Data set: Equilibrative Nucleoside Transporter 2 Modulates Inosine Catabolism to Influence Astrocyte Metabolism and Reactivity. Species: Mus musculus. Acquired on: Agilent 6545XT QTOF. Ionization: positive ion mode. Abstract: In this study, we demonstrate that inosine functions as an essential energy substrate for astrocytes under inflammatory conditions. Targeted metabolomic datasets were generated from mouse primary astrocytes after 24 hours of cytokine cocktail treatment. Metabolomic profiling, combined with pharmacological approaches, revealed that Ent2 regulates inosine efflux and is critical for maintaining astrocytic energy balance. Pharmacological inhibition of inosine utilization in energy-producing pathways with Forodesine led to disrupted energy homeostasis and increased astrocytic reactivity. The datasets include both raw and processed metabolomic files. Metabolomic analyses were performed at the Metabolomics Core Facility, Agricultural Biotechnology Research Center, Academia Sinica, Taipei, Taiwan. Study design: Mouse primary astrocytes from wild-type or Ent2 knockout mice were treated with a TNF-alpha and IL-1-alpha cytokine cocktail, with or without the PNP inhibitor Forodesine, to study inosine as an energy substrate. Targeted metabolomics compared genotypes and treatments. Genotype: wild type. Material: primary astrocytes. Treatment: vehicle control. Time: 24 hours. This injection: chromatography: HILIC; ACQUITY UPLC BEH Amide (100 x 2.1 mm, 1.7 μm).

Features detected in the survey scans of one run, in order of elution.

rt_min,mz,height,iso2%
4.82,308.091,4.1e2,-
4.82,78.984,2.6e2,-
4.84,125.071,3.6e2,-
4.84,429.239,3.3e2,-
4.84,123.054,3.1e2,-
4.86,100.112,6.8e2,-
4.86,169.085,2.9e2,-
4.87,196.856,4.7e2,-
4.87,180.882,3.6e2,-
4.87,157.169,2.9e2,-
4.87,314.786,3.2e2,-
4.88,198.196,1.1e3,-
4.88,298.813,7.9e2,-
4.88,225.131,5.6e2,-
4.88,115.076,3.1e2,-
4.89,420.750,4.7e2,-
4.89,91.054,4.0e2,-
4.90,123.055,3.4e2,-
4.92,128.126,3.8e2,-
4.92,471.102,8.6e2,-
4.92,82.914,5.9e2,-
4.93,560.077,4.3e2,-
4.94,144.927,9.2e2,-
4.94,404.776,4.4e2,-
4.94,109.075,3.8e2,-
4.97,282.838,7.2e2,-
4.97,338.805,5.9e2,-
4.97,55.054,3.1e2,-
4.97,143.154,3.1e2,-
4.97,246.181,2.7e2,-
4.97,112.076,2.5e2,-
4.97,266.864,3.2e2,-
4.98,138.066,8.1e2,-
4.98,135.044,2.3e2,-
4.99,147.168,5.0e2,-
4.99,322.830,3.6e2,-
5.00,228.225,7.9e2,-
5.00,96.080,5.5e2,-
5.00,130.159,4.7e2,-
5.01,468.093,1.0e3,-
5.01,426.046,1.0e3,-
5.01,386.025,8.9e2,-
5.01,423.981,6.3e2,-
5.01,370.051,6.2e2,-
5.01,408.007,4.7e2,-
5.01,153.138,3.3e2,-
5.01,165.054,3.2e2,-
5.02,119.035,4.4e2,-
5.02,445.963,3.1e2,-
5.03,515.154,4.2e2,-
5.06,103.086,4.9e2,-
5.06,104.071,4.7e2,-
5.06,55.054,3.7e2,-
5.06,142.142,3.7e2,-
5.06,105.954,3.3e2,-
5.07,322.258,5.0e2,-
5.07,109.075,3.9e2,-
5.07,99.099,2.9e2,-
5.07,705.979,4.3e2,-
5.08,683.998,9.5e2,-
5.08,138.055,5.4e2,-
5.08,101.060,4.6e2,-
5.08,442.963,3.9e2,-
5.08,123.116,3.7e2,-
5.08,345.130,3.4e2,-
5.09,668.023,1.0e3,-
5.09,59.060,5.7e2,-
5.09,141.090,3.6e2,-
5.09,652.050,3.1e2,-
5.10,186.075,7.6e2,-
5.10,466.131,6.2e2,-
5.10,446.133,5.1e2,-
5.10,78.984,4.8e2,-
5.10,109.064,4.5e2,-
5.10,144.065,4.2e2,-
5.10,128.070,2.8e2,-
5.11,375.097,1.1e3,-
5.11,99.081,1.0e3,-
5.11,258.110,7.7e2,-
5.11,122.081,6.7e2,-
5.11,156.077,5.5e2,-
5.11,152.070,3.4e2,-
5.11,399.346,3.0e2,-
5.11,121.064,2.8e2,-
5.12,333.194,9.0e2,-
5.12,212.841,7.2e2,-
5.12,196.867,6.3e2,-
5.12,702.069,5.8e2,-
5.12,429.239,4.5e2,-
5.12,95.060,4.1e2,-
5.12,127.074,2.9e2,-
5.12,77.038,4.8e2,-
5.12,79.054,4.3e2,-
5.12,320.218,4.1e2,-
5.12,686.095,3.9e2,-
5.12,107.086,2.9e2,-
5.13,227.186,4.4e2,-
5.13,142.142,3.3e2,-
5.14,123.055,8.0e2,-
5.14,204.225,6.2e2,-
5.14,437.301,4.3e2,-
5.14,109.101,4.3e2,-
5.15,82.065,5.3e2,-
5.15,335.073,4.0e2,-
5.15,99.099,3.7e2,-
5.15,155.070,3.1e2,-
5.16,58.065,7.2e2,-
5.17,162.898,4.4e2,-
5.17,354.778,3.3e2,-
5.17,420.750,2.7e2,-
5.17,282.838,4.8e2,-
5.17,263.170,3.2e2,-
5.17,153.138,3.1e2,-
5.17,404.776,3.0e2,-
5.18,105.953,4.1e2,-
5.18,94.930,3.5e2,-
5.18,266.864,3.0e2,-
5.19,144.927,8.1e2,-
5.19,298.813,5.2e2,-
5.19,338.805,4.0e2,-
5.20,125.071,3.2e2,-
5.21,115.123,8.7e2,-
5.21,384.979,4.0e2,-
5.21,230.131,3.5e2,-
5.22,95.060,2.8e2,-
5.22,112.051,1.0e3,-
5.22,325.043,6.5e2,-
5.23,375.097,1.2e3,-
5.23,111.080,6.1e2,-
5.24,700.147,1.2e3,-
5.24,490.224,6.4e2,-
5.24,269.944,4.9e2,-
5.24,180.088,4.0e2,-
5.24,304.161,3.9e2,-
5.24,156.077,3.5e2,-
5.24,153.091,3.3e2,-
5.24,248.034,3.3e2,-
5.25,234.024,1.2e3,-
5.25,194.032,1.0e3,-
5.25,184.073,9.0e2,-
5.25,656.093,8.1e2,-
5.25,672.067,7.4e2,-
5.25,98.000,6.6e2,-
5.25,87.055,4.7e2,-
5.25,483.015,3.1e2,-
5.27,564.081,1.3e3,-
5.27,548.107,7.1e2,-
5.27,139.075,3.5e2,-
5.27,446.134,7.0e2,-
5.27,115.075,4.8e2,-
5.27,253.970,4.2e2,-
5.27,402.096,3.5e2,-
5.27,345.129,3.1e2,-
5.28,196.877,6.4e2,-
5.28,212.851,4.8e2,-
5.29,202.179,5.5e2,-
5.29,183.101,2.7e2,-
5.30,142.142,4.0e2,-
5.30,94.930,3.9e2,-
5.31,81.070,5.4e2,-
5.31,167.107,4.6e2,-
5.31,427.375,2.7e2,-
5.32,172.181,4.8e2,-
5.32,463.316,4.4e2,-
5.32,331.044,4.1e2,-
5.32,182.081,3.9e2,-
5.32,112.051,1.3e3,-
5.32,447.066,1.1e3,-
5.32,298.096,1.1e3,-
5.32,405.008,8.6e2,-
5.32,86.060,7.0e2,-
5.32,362.014,6.2e2,-
5.32,346.040,6.2e2,-
5.32,103.086,4.4e2,-
5.33,349.053,1.0e3,-
5.33,97.028,1.0e3,-
5.33,169.085,4.8e2,-
5.33,393.017,3.8e2,-
5.34,371.035,1.2e3,-
5.34,408.990,1.1e3,-
5.34,424.965,9.9e2,-
5.34,430.972,3.4e2,-
5.35,446.946,6.0e2,-
5.35,178.873,3.9e2,-
5.35,399.346,3.7e2,-
5.35,127.075,3.1e2,-
5.36,144.927,6.1e2,-
5.37,128.126,3.6e2,-
5.37,159.168,3.4e2,-
5.37,165.054,3.4e2,-
5.37,199.143,3.2e2,-
5.37,96.081,3.9e2,-
5.37,128.070,2.5e2,-
5.38,196.877,8.5e2,-
5.38,139.050,3.8e2,-
5.38,200.094,2.1e2,-
5.39,116.106,8.3e2,-
5.39,201.102,5.3e2,-
5.39,109.064,3.6e2,-
5.40,294.854,8.6e2,-
5.40,103.955,8.4e2,-
5.40,278.880,5.0e2,-
5.40,142.947,3.9e2,-
5.40,105.953,2.8e2,-
5.41,174.896,1.3e3,-
5.41,90.935,2.7e2,-
5.42,158.922,6.7e2,-
5.43,454.815,4.6e2,-
5.44,280.963,6.6e2,-
5.44,116.010,4.7e2,-
5.44,400.899,4.3e2,-
5.45,416.859,7.4e2,-
5.45,302.922,3.2e2,-
5.47,348.070,6.6e2,-
5.47,80.974,3.5e2,-
5.47,136.939,3.5e2,-
5.47,450.017,9.3e2,-
5.49,109.101,4.2e2,-
5.50,324.059,3.3e2,-
5.51,250.986,3.0e2,-
5.54,251.982,4.2e2,-
5.54,299.940,3.5e2,-
5.57,283.045,1.2e3,-
5.57,305.026,1.1e3,-
5.57,321.000,7.9e2,-
5.57,532.184,4.1e2,-
5.57,79.054,4.0e2,-
5.57,132.076,3.4e2,-
5.57,217.938,7.6e2,-
5.57,120.966,6.4e2,-
5.57,115.076,5.2e2,-
5.57,203.149,3.8e2,-
5.57,182.081,3.7e2,-
5.58,149.023,7.3e2,-
5.58,90.935,3.4e2,-
5.58,342.981,3.3e2,-
5.59,201.963,1.1e3,-
5.59,185.990,3.6e2,-
5.59,125.071,3.1e2,-
5.60,201.102,5.6e2,-
5.61,137.097,3.4e2,-
5.62,223.976,9.1e2,-
5.62,111.044,3.2e2,-
5.62,109.075,3.0e2,-
5.63,111.080,6.2e2,-
5.63,99.044,5.5e2,-
5.63,169.085,4.9e2,-
5.63,127.075,3.8e2,-
5.64,399.346,4.4e2,-
5.64,82.914,4.4e2,-
5.64,155.070,3.2e2,-
5.65,86.060,5.8e2,-
5.65,294.853,5.5e2,-
5.65,91.054,4.6e2,-
5.65,109.064,4.0e2,-
5.65,139.075,3.4e2,-
5.66,346.126,4.7e2,-
5.66,104.071,4.5e2,-
5.66,165.054,4.2e2,-
5.66,138.066,3.9e2,-
5.66,123.055,3.8e2,-
5.67,766.121,9.9e2,-
5.67,427.094,8.5e2,-
5.67,84.045,7.0e2,-
5.67,750.147,5.6e2,-
5.67,78.984,5.1e2,-
5.67,109.101,4.8e2,-
5.67,130.050,4.4e2,-
5.67,122.081,3.8e2,-
5.67,427.376,3.6e2,-
5.67,174.896,9.9e2,-
5.67,364.587,5.8e2,-
5.67,121.101,5.1e2,-
5.67,113.060,4.5e2,-
5.67,748.294,3.9e2,-
5.67,142.947,3.7e2,-
5.67,139.050,3.4e2,-
5.67,196.877,3.3e2,-
5.67,55.054,3.2e2,-
5.67,135.044,3.2e2,-
5.68,212.851,3.0e2,-
5.68,130.159,3.0e2,-
5.69,405.008,5.4e2,-
5.69,167.107,4.8e2,-
5.69,101.060,4.6e2,-
5.69,278.880,4.4e2,-
5.71,141.138,4.0e2,-
5.71,122.097,2.8e2,-
5.72,342.017,1.3e3,-
5.72,366.053,1.2e3,-
5.72,244.039,9.2e2,-
5.72,396.199,8.0e2,-
5.73,56.049,5.6e2,-
5.74,341.987,1.0e3,-
5.74,304.096,8.5e2,-
5.74,326.013,5.9e2,-
5.75,405.094,1.1e3,-
5.75,357.961,5.4e2,-
5.76,389.120,1.3e3,-
5.76,451.141,9.8e2,-
5.76,469.151,4.1e2,-
5.77,187.081,5.9e2,-
5.77,158.951,5.1e2,-
5.77,162.955,4.7e2,-
5.80,109.064,3.7e2,-
5.80,290.145,3.4e2,-
5.81,205.154,1.1e3,-
5.81,96.080,3.3e2,-
5.82,196.877,5.4e2,-
5.82,72.080,3.9e2,-
5.83,338.075,1.3e3,-
5.83,174.896,5.8e2,-
5.83,212.850,4.3e2,-
5.84,104.071,3.3e2,-
5.84,122.081,3.0e2,-
5.85,743.084,5.9e2,-
5.85,129.138,4.0e2,-
5.85,132.076,4.0e2,-
5.85,82.065,3.7e2,-
5.85,103.086,3.6e2,-
5.85,137.096,3.5e2,-
5.86,165.054,3.5e2,-
5.86,121.101,5.6e2,-
5.86,187.080,3.2e2,-
5.87,530.985,5.7e2,-
5.87,1052.947,4.9e2,-
5.87,405.008,3.9e2,-
5.88,1014.994,1.3e3,-
5.88,111.044,3.3e2,-
5.89,1036.974,4.1e2,-
5.90,322.076,6.9e2,-
5.90,130.050,5.1e2,-
5.90,304.065,4.9e2,-
5.90,258.060,3.7e2,-
5.91,344.058,6.7e2,-
5.91,546.958,6.2e2,-
5.91,547.957,4.1e2,-
5.91,152.070,2.7e2,-
5.91,182.081,5.3e2,-
5.92,567.938,1.3e3,-
5.92,551.964,4.9e2,-
5.92,129.101,2.3e2,-
5.94,258.110,8.8e2,-
5.94,93.070,7.5e2,-
5.94,79.054,3.8e2,-
5.94,183.101,3.1e2,-
5.95,583.911,6.5e2,-
5.96,425.361,2.2e2,-
5.96,154.085,3.6e2,-
5.97,109.051,3.9e2,-
5.98,141.091,3.3e2,-
5.99,165.054,2.8e2,-
6.00,437.301,2.8e2,-
6.01,103.086,4.4e2,-
6.01,123.116,2.7e2,-
6.02,121.064,2.8e2,-
6.03,438.116,7.1e2,-
6.03,59.060,5.1e2,-
6.03,481.985,4.5e2,-
6.03,466.012,4.2e2,-
6.03,125.071,4.0e2,-
6.04,152.057,6.3e2,-
6.04,100.075,3.4e2,-
6.04,142.947,3.2e2,-
6.04,429.239,3.1e2,-
6.05,734.611,3.8e2,-
6.05,123.055,3.5e2,-
6.05,463.316,3.1e2,-
6.06,734.863,5.2e2,-
6.06,437.096,3.1e2,-
6.06,979.481,5.0e2,-
6.07,180.904,4.5e2,-
6.07,132.076,4.1e2,-
6.07,109.076,3.8e2,-
6.07,165.054,2.9e2,-
6.08,77.038,5.8e2,-
6.08,160.900,4.4e2,-
6.08,95.060,2.8e2,-
6.09,98.976,1.1e3,-
6.09,146.164,8.6e2,-
6.09,112.088,7.1e2,-
6.09,115.087,5.5e2,-
6.09,155.069,3.7e2,-
6.09,251.981,3.1e2,-
6.10,110.071,1.2e3,-
6.10,71.049,3.4e2,-
6.11,114.103,9.8e2,-
6.11,196.877,6.4e2,-
6.11,127.074,4.4e2,-
6.11,200.094,4.2e2,-
6.11,212.851,3.3e2,-
6.11,152.070,3.0e2,-
6.11,139.050,4.8e2,-
6.12,133.097,6.6e2,-
6.12,98.060,5.5e2,-
6.12,131.128,5.0e2,-
6.12,88.076,4.5e2,-
6.13,556.135,6.8e2,-
6.13,55.054,3.6e2,-
6.14,98.983,9.8e2,-
